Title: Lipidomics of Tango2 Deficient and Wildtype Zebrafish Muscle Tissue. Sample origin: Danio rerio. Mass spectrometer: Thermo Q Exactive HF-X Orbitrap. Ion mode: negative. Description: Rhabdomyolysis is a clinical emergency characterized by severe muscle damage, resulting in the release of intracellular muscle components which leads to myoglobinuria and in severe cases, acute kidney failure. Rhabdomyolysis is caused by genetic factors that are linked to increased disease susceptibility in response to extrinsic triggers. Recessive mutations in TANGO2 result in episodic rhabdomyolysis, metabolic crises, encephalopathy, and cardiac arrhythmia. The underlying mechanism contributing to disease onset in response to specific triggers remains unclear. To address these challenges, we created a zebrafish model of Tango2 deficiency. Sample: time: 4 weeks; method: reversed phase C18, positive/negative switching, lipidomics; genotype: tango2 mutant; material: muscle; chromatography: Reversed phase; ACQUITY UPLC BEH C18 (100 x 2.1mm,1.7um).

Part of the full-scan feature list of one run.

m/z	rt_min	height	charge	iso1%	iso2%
1030.7327	12.14	1.9e6	1	60	-
815.6830	12.14	1.9e6	-	-	-
878.6636	12.14	1.8e6	1	69	-
719.6949	12.14	1.5e6	1	47	-
606.5856	12.14	1.5e6	-	-	-
652.5913	12.14	1.4e6	1	56	-
1027.8702	12.14	1.0e6	-	-	-
1567.2580	12.14	1.0e6	-	-	-
1529.2431	12.14	8.6e5	1	73	-
656.6125	12.14	8.0e5	-	-	-
906.1909	12.14	5.1e5	-	-	-
717.6017	12.14	5.0e5	-	-	-
821.6333	12.16	5.5e6	1	54	33
899.6493	12.16	4.3e6	1	46	-
810.6056	12.16	4.0e6	-	-	-
1631.3193	12.16	3.2e6	1	79	41
1663.3456	12.16	1.8e6	1	107	57
863.5270	12.16	1.7e6	-	-	-
837.6265	12.16	1.6e6	-	-	-
1018.5964	12.16	1.2e6	-	-	-
1575.2081	12.16	1.1e6	1	63	48
1187.7537	12.16	1.0e6	1	82	-
746.6137	12.16	1.0e6	-	-	-
1635.3117	12.16	8.7e5	-	-	-
1610.2915	12.16	7.4e5	-	-	-
691.6986	12.16	5.4e5	-	-	-
745.7126	12.16	4.9e5	-	-	-
842.6750	12.18	3.7e6	-	-	-
680.5782	12.18	3.5e6	1	47	40
628.5458	12.18	2.8e6	1	40	32
680.6217	12.18	2.1e6	-	-	-
681.6250	12.18	1.6e6	-	-	-
768.5958	12.18	1.5e6	1	49	-
1277.8505	12.18	1.4e6	1	61	-
745.6123	12.18	1.3e6	-	-	-
1560.2500	12.18	1.2e6	1	58	-
707.5976	12.18	1.1e6	-	-	-
388.3594	12.18	1.0e6	-	-	-
847.5681	12.18	9.6e5	-	-	-
1687.3234	12.18	9.2e5	-	-	-
1604.2672	12.18	6.9e5	-	-	-
829.5829	12.18	5.1e5	-	-	-
743.5449	12.18	4.3e5	-	-	-
737.5946	12.18	3.7e5	-	-	-
341.0037	12.18	3.3e5	-	-	-
822.6024	12.20	2.0e6	1	46	-
782.6078	12.20	1.5e6	-	-	-
775.7575	12.20	1.3e6	1	57	-
1310.1288	12.20	1.1e6	1	92	-
1193.8318	12.20	8.7e5	-	-	-
876.5791	12.20	5.6e5	-	-	-
740.5256	12.20	4.4e5	-	-	-
806.6112	12.23	4.0e6	1	50	-
746.5729	12.23	3.2e6	1	45	-
909.7107	12.23	2.9e6	1	46	-
937.6760	12.23	2.7e6	-	-	-
666.6056	12.23	2.2e6	1	61	-
622.5795	12.23	2.1e6	-	-	-
744.5908	12.23	1.4e6	-	-	-
849.6917	12.23	1.3e6	-	-	-
816.5785	12.23	1.1e6	-	-	-
903.7195	12.23	9.9e5	-	-	-
841.5824	12.23	6.2e5	1	66	-
762.5093	12.23	5.8e5	-	-	-
1214.7777	12.23	5.4e5	-	-	-
792.4721	12.23	5.4e5	1	61	-
746.5205	12.23	4.8e5	-	-	-
731.5050	12.23	3.9e5	-	-	-
895.1363	12.23	3.9e5	-	-	-
767.5464	12.23	3.7e5	-	-	-
1145.8080	12.25	4.1e6	1	62	-
832.6131	12.25	1.6e6	-	-	-
805.5827	12.25	1.3e6	-	-	-
940.6947	12.25	1.1e6	-	-	-
965.7088	12.25	1.0e6	-	-	-
889.6863	12.25	6.9e5	-	-	-
800.5481	12.25	5.4e5	-	-	-
508.5191	12.25	4.3e5	-	-	-
838.6817	12.27	4.2e6	1	55	-
895.6930	12.27	1.7e6	1	65	-
716.6214	12.27	1.6e6	-	-	-
835.6782	12.27	1.4e6	-	-	-
723.5819	12.27	5.4e5	-	-	-
853.5833	12.27	4.4e5	-	-	-
900.6734	12.29	4.7e6	1	67	-
870.7108	12.29	3.6e6	-	-	-
817.6844	12.29	3.0e6	1	43	-
840.6511	12.29	2.1e6	1	60	-
692.5790	12.29	1.8e6	1	38	-
878.7102	12.29	1.7e6	-	-	-
863.5494	12.29	1.3e6	-	-	-
670.6163	12.29	1.2e6	1	44	-
906.6810	12.29	1.1e6	-	-	-
916.7145	12.29	7.8e5	1	78	-
1211.7547	12.29	4.3e5	-	-	-
632.6008	12.31	5.3e6	-	-	-
913.6755	12.31	4.2e6	-	-	-
620.6001	12.31	1.1e6	-	-	-
984.7413	12.31	1.0e6	1	64	-
390.3745	12.31	7.1e5	-	-	-
